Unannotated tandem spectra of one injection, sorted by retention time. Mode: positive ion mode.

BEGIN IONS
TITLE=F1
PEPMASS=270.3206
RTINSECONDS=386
254.2533 66
246.7352 46
196.0957 100
192.0036 46
184.9130 72
100.0732 32
END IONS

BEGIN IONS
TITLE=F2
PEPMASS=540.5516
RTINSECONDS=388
538.5424 25
538.3818 5
537.5339 21
503.4435 8
481.2432 6
419.1843 7
369.8732 5
366.1817 5
363.2027 6
311.2932 18
309.1993 5
300.3169 5
299.2986 11
298.3492 6
283.2860 14
283.2476 5
282.2802 100
281.2818 9
274.2744 5
260.9000 7
256.2711 8
213.0465 7
199.1856 11
181.0887 7
82.9447 5
END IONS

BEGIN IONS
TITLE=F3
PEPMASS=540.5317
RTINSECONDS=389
540.5374 100
538.5436 33
538.2344 10
537.5415 32
537.2837 9
520.7631 11
499.2620 8
498.7897 11
475.4664 9
376.9968 10
372.2936 8
361.2242 6
313.3009 13
311.2244 7
306.8235 8
300.3060 19
299.3106 6
285.3016 6
284.2812 13
283.2819 30
282.2770 45
281.2986 45
258.9228 10
257.1633 6
256.2612 18
255.8692 6
245.0068 8
200.2003 6
195.0950 15
190.9010 9
184.9959 8
111.0232 14
107.9656 12
90.9695 10
END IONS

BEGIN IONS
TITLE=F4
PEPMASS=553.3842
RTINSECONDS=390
553.3914 8
551.6333 40
550.6302 100
433.9579 4
299.3138 5
255.2337 4
189.1107 4
82.9441 4
END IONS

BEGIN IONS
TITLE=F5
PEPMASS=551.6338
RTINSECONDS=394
551.6318 100
549.4462 7
548.5032 7
521.5082 4
493.3618 4
417.2530 7
384.0870 4
359.2216 4
355.0652 8
317.1294 7
298.3460 10
226.9541 4
221.1664 9
221.1250 6
219.0615 6
210.9694 6
END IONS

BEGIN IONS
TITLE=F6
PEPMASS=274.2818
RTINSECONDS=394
267.7613 100
239.7275 25
231.0963 45
218.0361 42
202.1027 50
107.9683 62
88.0705 42
80.9457 50
END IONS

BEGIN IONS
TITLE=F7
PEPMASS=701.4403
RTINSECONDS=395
701.4338 100
699.5770 5
699.0279 6
675.5045 10
663.4360 8
661.4191 5
641.9969 5
613.5454 6
601.4462 10
432.2038 6
364.8604 6
359.0313 7
337.1648 6
311.2916 5
296.8998 5
282.2808 8
242.8521 8
226.9543 8
188.9545 6
184.8862 7
147.0640 5
END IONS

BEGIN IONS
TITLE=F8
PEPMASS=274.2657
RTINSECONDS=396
257.1822 71
256.2421 71
217.1959 68
184.1345 71
107.9683 66
102.0888 100
END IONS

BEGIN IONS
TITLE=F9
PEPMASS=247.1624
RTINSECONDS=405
232.1611 4
206.1418 8
190.1133 6
124.0870 100
83.0596 5
80.9479 11
END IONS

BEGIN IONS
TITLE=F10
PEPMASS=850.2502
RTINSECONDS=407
847.2175 8
817.2034 12
816.2098 11
521.1578 11
520.1594 11
503.1065 14
448.1140 10
447.1126 9
446.1256 14
445.1219 72
431.0857 15
430.0865 18
429.0835 30
374.0996 13
373.0988 36
372.0997 50
371.1035 91
360.0271 7
359.0319 43
357.0681 32
356.0661 34
355.0719 100
355.0314 7
341.0216 8
301.0539 7
299.0610 40
298.0824 10
297.0857 25
285.0667 12
285.0123 10
281.0511 30
267.0041 19
265.0167 8
239.0967 14
225.0438 7
223.0638 14
END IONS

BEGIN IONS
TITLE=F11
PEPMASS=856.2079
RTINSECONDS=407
856.2120 100
851.8060 5
842.5495 6
521.1324 5
515.3239 5
449.1403 5
449.0850 5
447.1195 5
433.0905 4
432.0829 5
431.0898 11
430.0981 12
429.0907 6
375.1168 4
374.1112 9
373.0923 9
372.4017 4
372.1055 10
371.0955 5
362.0193 6
360.3598 5
359.0450 5
358.0732 6
357.0596 12
356.0767 9
355.0684 18
306.1100 4
301.0603 7
300.0642 6
298.0855 5
274.1495 5
266.9956 7
266.0204 6
227.0401 4
225.0647 5
224.0734 5
END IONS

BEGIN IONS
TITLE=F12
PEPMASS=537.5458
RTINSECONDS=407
535.2978 10
518.5004 7
490.8056 7
477.2373 4
471.7735 7
465.7804 5
453.7920 6
426.8107 5
331.9413 5
325.3300 5
311.2922 21
302.2999 7
299.3066 32
284.2910 6
283.3098 7
283.2821 6
282.2811 100
282.2419 8
281.2920 24
256.2594 8
225.0411 6
111.1205 6
END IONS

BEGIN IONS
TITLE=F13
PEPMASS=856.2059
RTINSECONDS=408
856.2075 100
818.2094 8
817.4448 7
507.1192 8
505.1320 9
449.1145 9
448.1205 8
447.1206 12
434.0938 8
432.0910 8
431.4856 6
431.0933 13
374.1066 13
373.0963 17
371.1036 18
360.0213 9
359.0473 11
358.0746 10
357.0721 15
356.0726 29
355.0725 49
343.0181 13
342.0180 6
326.9861 11
321.7166 6
300.0909 11
299.0679 14
287.0031 7
284.0564 6
281.0559 16
267.0021 8
239.0926 17
224.0648 6
223.0733 18
195.0365 9
76.1069 7
END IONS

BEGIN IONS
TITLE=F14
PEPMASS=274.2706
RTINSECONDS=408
256.2611 69
254.2372 100
230.2459 56
190.0366 87
170.0199 80
125.9741 46
END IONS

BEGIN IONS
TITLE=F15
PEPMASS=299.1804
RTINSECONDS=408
299.1826 100
283.1609 9
253.1765 10
248.9081 10
242.0720 18
151.0213 8
149.0783 9
138.9038 9
90.9788 10
END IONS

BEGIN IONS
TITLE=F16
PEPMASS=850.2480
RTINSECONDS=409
847.8292 14
816.2261 13
798.2193 12
577.1259 12
521.1296 14
519.1431 15
503.0965 18
454.8960 11
447.1321 17
446.1331 32
445.1270 65
429.0893 36
373.0868 39
372.1018 98
371.1013 100
362.0245 11
361.0164 40
359.0247 26
358.0714 15
357.0645 46
356.0707 63
355.0700 94
341.0229 28
315.0862 11
301.0331 11
300.0551 11
299.0629 27
298.0863 13
297.0827 20
295.1082 12
281.0523 18
270.0039 11
266.9991 14
225.0456 19
224.0642 12
223.0640 33
END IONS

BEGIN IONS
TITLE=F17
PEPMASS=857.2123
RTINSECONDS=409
857.2022 54
855.4894 5
855.2007 100
854.5132 11
854.2443 11
852.9066 7
850.9558 6
650.4175 5
496.9306 10
454.8440 6
451.1280 6
448.1214 6
447.1179 15
431.0629 8
430.0776 9
429.0947 19
418.0553 7
393.7097 7
374.1137 8
373.0965 9
373.0266 6
372.0994 9
371.0982 22
358.0648 5
357.0707 7
356.0807 8
355.0653 9
352.8922 5
341.8231 8
341.0237 8
281.0531 7
261.8885 10
225.0416 10
223.0593 9
192.1132 6
END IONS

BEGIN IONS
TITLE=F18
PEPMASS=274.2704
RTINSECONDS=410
267.2222 100
257.2700 78
256.2624 84
255.2538 81
212.2337 75
101.0965 66
END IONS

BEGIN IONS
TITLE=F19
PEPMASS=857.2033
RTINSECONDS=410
857.2014 64
855.2088 100
854.9728 5
854.5626 5
853.6946 4
819.2045 5
814.9779 6
691.0552 6
674.2044 5
596.2137 6
541.3466 4
519.2605 6
506.0897 4
446.1130 7
434.0478 5
375.1052 6
373.1012 6
371.0995 12
358.8222 8
358.0654 8
357.0665 6
356.0752 27
344.0124 7
329.9695 5
301.0689 5
299.0573 5
298.0888 5
285.0120 7
283.0508 10
224.0853 8
203.0280 7
183.0070 7
167.0619 6
END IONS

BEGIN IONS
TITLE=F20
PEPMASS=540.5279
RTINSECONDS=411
538.5409 23
538.3988 8
537.6676 18
537.5319 17
537.4325 8
467.1303 7
416.2082 10
311.2973 8
300.3131 26
299.3054 38
283.2827 10
282.2795 100
281.2876 13
257.2689 10
248.0550 9
184.0401 12
124.0856 12
END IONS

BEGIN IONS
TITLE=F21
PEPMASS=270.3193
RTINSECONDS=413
254.2513 100
227.2594 23
213.9746 48
208.8994 35
186.2249 93
176.0430 49
130.8725 55
82.9434 39
END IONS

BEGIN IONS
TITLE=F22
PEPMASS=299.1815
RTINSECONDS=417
299.1852 100
253.1768 7
151.1191 11
90.9771 7
END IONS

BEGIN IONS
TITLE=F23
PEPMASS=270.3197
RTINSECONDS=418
254.2516 100
231.1363 49
136.9791 67
END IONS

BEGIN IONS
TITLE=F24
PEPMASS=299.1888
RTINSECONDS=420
283.1863 53
256.2769 41
255.1302 44
253.1822 100
163.0124 40
END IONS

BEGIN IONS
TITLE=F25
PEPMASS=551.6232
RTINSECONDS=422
549.4062 44
521.7747 49
519.5370 69
438.1077 53
423.2416 51
313.8913 58
311.2981 56
298.3453 100
282.2599 67
256.2682 71
239.2409 49
216.9309 71
213.9863 78
END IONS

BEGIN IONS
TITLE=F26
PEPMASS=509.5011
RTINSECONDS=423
509.4963 59
507.3308 28
507.2417 17
506.2265 8
481.3428 9
408.7582 14
366.2348 10
347.9775 15
340.9731 15
327.8322 7
327.3513 8
325.2233 10
316.7976 11
311.2987 17
310.3036 22
309.3337 14
300.3147 18
299.3088 26
285.0736 7
282.2814 100
281.2971 25
271.2736 18
257.2665 14
256.2689 23
255.2519 28
254.2529 33
253.2526 23
208.9550 16
119.0545 11
113.0619 9
90.9744 15
80.9509 14
END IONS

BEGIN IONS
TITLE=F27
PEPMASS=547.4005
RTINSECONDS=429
545.5201 25
545.3953 79
528.4836 44
398.8988 37
331.9202 46
329.1641 32
323.1530 100
306.1410 76
305.3806 50
305.1401 56
298.9898 37
280.0365 32
267.1231 34
247.1188 35
209.0252 43
205.0847 26
203.0930 32
196.0218 53
165.0931 25
END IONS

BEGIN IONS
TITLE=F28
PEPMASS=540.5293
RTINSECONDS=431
540.5367 100
538.5283 9
538.4952 8
538.3639 5
537.5054 15
523.4158 5
485.1520 12
463.1906 10
460.0840 6
427.8002 8
407.0354 7
398.2541 7
361.0247 6
324.1988 10
301.3291 7
299.3015 12
296.2931 7
285.2969 5
284.2850 12
283.2807 13
282.2807 59
281.2954 10
281.1356 5
275.2776 6
258.2829 13
256.2619 8
233.9192 14
END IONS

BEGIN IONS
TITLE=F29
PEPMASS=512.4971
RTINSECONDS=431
510.3986 25
510.1776 51
509.5914 28
509.4758 24
451.7800 40
419.1681 34
379.7914 43
375.3226 34
284.2617 32
283.2628 100
281.3022 44
274.2788 32
258.2731 32
256.2625 91
218.9157 29
208.9614 54
177.0757 29
END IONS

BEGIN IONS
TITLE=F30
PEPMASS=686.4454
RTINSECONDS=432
686.4423 100
684.5042 5
684.1981 8
683.6708 8
683.6447 5
682.3934 7
679.1940 5
676.5001 4
669.4908 9
641.3510 8
631.0262 4
628.2253 8
415.0380 11
354.9972 6
319.2324 5
293.1711 8
END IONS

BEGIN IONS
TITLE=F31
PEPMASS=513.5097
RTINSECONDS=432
513.5090 100
507.8257 25
490.8334 12
446.0329 38
426.8041 16
311.2906 13
290.2580 22
283.2675 71
282.2818 27
256.2617 70
254.2507 18
226.9068 24
208.8839 12
97.0665 32
END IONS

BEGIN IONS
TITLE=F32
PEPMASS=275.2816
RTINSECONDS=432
257.1125 100
256.2624 57
END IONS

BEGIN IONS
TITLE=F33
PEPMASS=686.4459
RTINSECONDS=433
684.5952 50
684.3572 64
683.9393 100
683.5572 39
683.5002 59
683.4229 61
678.1691 48
669.5121 45
647.0024 64
637.0174 66
623.4792 66
615.3057 70
601.3930 41
531.3541 41
528.3604 98
521.1893 39
489.0655 86
436.3384 36
425.0002 66
307.1085 48
169.0554 64
87.0421 84
END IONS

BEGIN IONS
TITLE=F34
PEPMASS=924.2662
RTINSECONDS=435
890.2399 7
651.1422 10
521.1702 8
505.1107 8
446.1176 20
445.1273 40
431.0905 8
430.0826 10
429.0913 58
402.2238 8
373.0966 10
372.1057 25
371.1025 91
370.9606 7
370.7649 7
361.0280 8
360.0255 7
359.0311 24
358.0757 7
357.0681 24
356.0703 26
355.0729 100
342.0264 9
341.0156 21
299.0572 20
297.0843 22
286.0171 8
285.0101 27
281.0491 40
268.9968 7
266.9971 10
226.9620 10
225.0455 7
223.1329 7
223.0626 25
167.0528 10
END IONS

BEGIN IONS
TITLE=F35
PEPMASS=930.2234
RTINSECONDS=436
930.2322 100
927.2620 7
466.0889 10
448.0828 6
447.1080 15
446.1169 20
445.1292 25
433.0800 10
431.0800 12
429.0927 7
429.0276 9
417.0350 6
374.1046 8
373.1028 17
372.0978 39
371.0986 24
363.0272 7
362.0301 9
360.0292 6
359.0229 16
358.0644 22
357.0677 40
356.0765 16
355.0708 40
343.0170 9
342.0237 7
341.0098 10
300.8815 9
300.0675 5
299.0663 18
297.0790 16
283.0564 10
267.0106 6
225.0608 16
190.0262 8
150.0449 7
END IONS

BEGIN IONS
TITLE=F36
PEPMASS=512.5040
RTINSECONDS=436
512.5112 100
510.5179 10
510.4213 6
509.4215 4
509.3540 4
465.8254 13
433.4001 7
390.1394 7
371.1768 9
299.3049 8
283.2680 47
256.2614 16
254.2460 4
228.2262 7
206.8909 7
141.0716 8
133.0870 8
103.0884 12
END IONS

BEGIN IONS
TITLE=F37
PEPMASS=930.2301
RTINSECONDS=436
930.2313 100
927.7386 6
891.2616 9
848.4676 9
839.0396 13
760.1259 12
580.1210 6
505.1085 6
466.1262 9
448.1141 8
446.1160 9
445.1226 13
434.0752 10
431.0696 11
429.7361 8
429.0903 26
375.0971 8
373.0984 38
372.0965 11
371.1019 39
359.0571 10
358.2324 7
357.0642 21
356.0684 11
355.0737 70
343.0103 8
342.0164 8
317.8477 7
299.0569 12
283.0491 7
281.0515 10
226.0747 8
226.0496 8
225.0408 20
221.0860 11
149.0469 9
END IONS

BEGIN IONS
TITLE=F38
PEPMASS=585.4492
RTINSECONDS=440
585.4503 100
583.5418 11
583.4623 11
583.4097 7
583.3408 7
582.5239 10
579.6686 7
566.9894 7
551.3022 10
470.6968 8
418.9308 14
416.8515 17
415.8848 7
342.7734 7
257.9512 11
248.8683 10
210.9715 9
180.8848 15
139.9682 13
END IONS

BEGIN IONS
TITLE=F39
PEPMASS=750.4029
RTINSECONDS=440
726.3929 6
715.0814 5
713.3896 5
712.3811 25
711.3813 50
710.3765 20
709.3767 100
695.3642 11
694.3399 4
693.3333 13
670.7516 4
653.3380 6
653.2453 7
635.9027 5
631.4346 7
521.2372 5
506.1789 4
505.1932 5
489.2007 6
467.9710 7
375.0581 5
370.9823 5
354.9587 5
337.1747 5
323.1813 6
296.2821 10
END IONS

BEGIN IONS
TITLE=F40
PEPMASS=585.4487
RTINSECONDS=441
585.4476 100
583.5483 9
583.4791 6
582.5489 8
582.4597 4
564.6114 5
544.2328 6
529.3991 6
525.4420 4
519.2515 5
443.0818 6
420.1722 4
418.8124 5
368.8883 4
330.9776 5
307.0928 8
261.0225 5
220.1025 8
219.0579 4
216.9215 4
184.8906 5
154.1293 5
151.9843 7
151.1536 10
END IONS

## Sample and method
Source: Homo sapiens
Acquired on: maXis
Preparation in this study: Blood plasma untargeted LC-MS/MS on a maXis qTOF, positive mode.
Method: LC-MS/MS positive mode maXis
Time: 000 min after dosing
Material: blood plasma
Treatment: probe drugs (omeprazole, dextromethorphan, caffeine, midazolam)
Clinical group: after antibiotics
Data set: INN - Drug Metabolism Blood
Tags: blood, human, mass spectrometry, metabolomics, untargeted, drug metabolism
